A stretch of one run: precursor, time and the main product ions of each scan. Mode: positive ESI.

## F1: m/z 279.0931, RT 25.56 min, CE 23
52.947  4
71.942  5
202.077  22
279.093  100

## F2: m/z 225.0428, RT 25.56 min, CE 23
52.913  16
55.065  13
77.990  15
202.078  100
225.043  53

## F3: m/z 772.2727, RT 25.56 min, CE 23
80.948  32
84.078  22
88.978  30
129.911  22
202.078  100
221.085  31
359.970  25
757.506  26

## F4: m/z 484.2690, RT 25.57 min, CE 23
88.978  17
202.078  100
302.879  14
375.777  17
484.276  56

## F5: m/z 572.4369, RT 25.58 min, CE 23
79.896  17
202.078  100
228.963  60
532.609  21
533.623  20

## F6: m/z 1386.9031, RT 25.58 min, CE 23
202.078  100
523.431  29
540.571  32
1180.517  30
1184.321  32

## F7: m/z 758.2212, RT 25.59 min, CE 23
128.852  6
149.045  11
159.931  6
167.055  6
221.085  14
225.043  11
239.095  24
264.812  6
281.051  39
283.736  6
299.061  100
341.020  15
355.070  47
359.028  28
365.148  5
388.088  6
415.036  52
429.088  63
474.032  6
503.107  62
639.149  6
716.160  7

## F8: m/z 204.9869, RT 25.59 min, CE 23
49.016  12
88.978  26
124.957  11
135.899  11
202.089  19
204.987  100

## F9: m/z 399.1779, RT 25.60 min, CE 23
134.083  2
228.964  3
281.900  2
321.384  3
396.444  3
399.177  100

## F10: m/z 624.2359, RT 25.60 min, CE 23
122.036  39
138.964  43
139.945  52
147.839  43
198.108  41
228.963  100
354.823  41
401.404  48
480.410  44
549.602  45

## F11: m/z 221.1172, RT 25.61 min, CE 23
58.894  4
90.977  19
103.123  4
221.117  100

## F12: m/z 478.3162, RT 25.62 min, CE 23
53.045  63
216.015  63
228.965  100
351.393  66
365.651  51

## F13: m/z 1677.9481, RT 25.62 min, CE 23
156.784  74
296.324  90
376.265  76
384.332  76
414.305  77
649.129  83
995.273  100
1123.716  86

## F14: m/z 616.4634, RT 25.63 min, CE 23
186.858  84
297.145  80
302.257  100
372.027  95
382.462  73

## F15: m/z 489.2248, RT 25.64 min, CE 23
60.026  6
99.867  5
142.940  5
169.007  6
191.170  6
202.089  11
230.900  6
247.237  5
446.662  6
489.225  100

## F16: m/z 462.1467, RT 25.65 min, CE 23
68.055  45
75.952  42
105.930  50
123.896  44
202.066  100
234.133  44
269.264  46
328.938  44
355.006  43
377.331  48
393.714  50
430.976  43

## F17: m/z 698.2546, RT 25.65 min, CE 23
137.054  58
202.089  100
203.997  55
657.751  73

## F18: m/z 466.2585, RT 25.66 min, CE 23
95.867  66
143.128  57
159.079  56
202.089  100
203.070  66
257.262  56
462.082  65

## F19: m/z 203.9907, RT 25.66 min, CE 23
60.916  19
203.991  100

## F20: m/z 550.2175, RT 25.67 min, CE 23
65.060  83
79.101  77
117.873  80
125.054  81
216.045  79
354.046  83
406.823  85
465.820  100

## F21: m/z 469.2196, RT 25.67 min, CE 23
105.861  23
256.201  26
469.221  100

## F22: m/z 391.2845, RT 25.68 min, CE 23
66.058  55
84.111  56
88.978  79
92.971  64
145.045  46
163.170  45
187.180  60
202.066  100
202.089  99
228.858  54
234.936  53
267.145  50

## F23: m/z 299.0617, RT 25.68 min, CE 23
50.049  47
62.977  60
185.779  52
225.128  100
228.965  77
247.113  53
259.282  54

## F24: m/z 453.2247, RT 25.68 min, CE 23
50.058  20
65.027  19
89.949  29
120.994  24
191.019  19
205.182  22
228.968  28
275.756  21
453.224  100

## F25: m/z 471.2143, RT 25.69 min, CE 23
202.089  30
220.794  15
228.962  54
452.086  14
453.379  14
471.215  100

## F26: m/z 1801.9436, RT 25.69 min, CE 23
202.089  100
212.498  56
230.919  59
624.477  75
633.261  63
931.499  65

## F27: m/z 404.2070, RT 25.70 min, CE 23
73.706  91
74.136  99
88.978  99
93.308  84
135.591  84
169.939  91
225.655  85
348.423  100

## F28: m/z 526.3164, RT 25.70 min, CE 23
81.000  26
119.026  25
127.996  24
160.970  26
189.004  28
190.937  25
198.775  25
228.972  100
338.138  26
438.389  35

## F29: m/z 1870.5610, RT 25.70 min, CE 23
162.591  54
183.283  52
202.089  100
224.399  54
226.311  53
237.950  49
383.255  57
540.353  56
645.735  56
920.490  56
1694.236  58

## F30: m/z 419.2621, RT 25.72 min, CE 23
88.978  100
139.086  60
360.776  62
386.383  70

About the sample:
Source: Homo sapiens
Instrument: Thermo Orbitrap Exploris 240
Run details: time: 48 hours post infection; strain: HFF-hTERT fibroblasts; material: cultured fibroblast cells; treatment: mock infection; infection status: Uninfected; chromatography: Reversed phase; Phenomenex Kinetex C18 (100 x 2.1mm,2.6um)
Data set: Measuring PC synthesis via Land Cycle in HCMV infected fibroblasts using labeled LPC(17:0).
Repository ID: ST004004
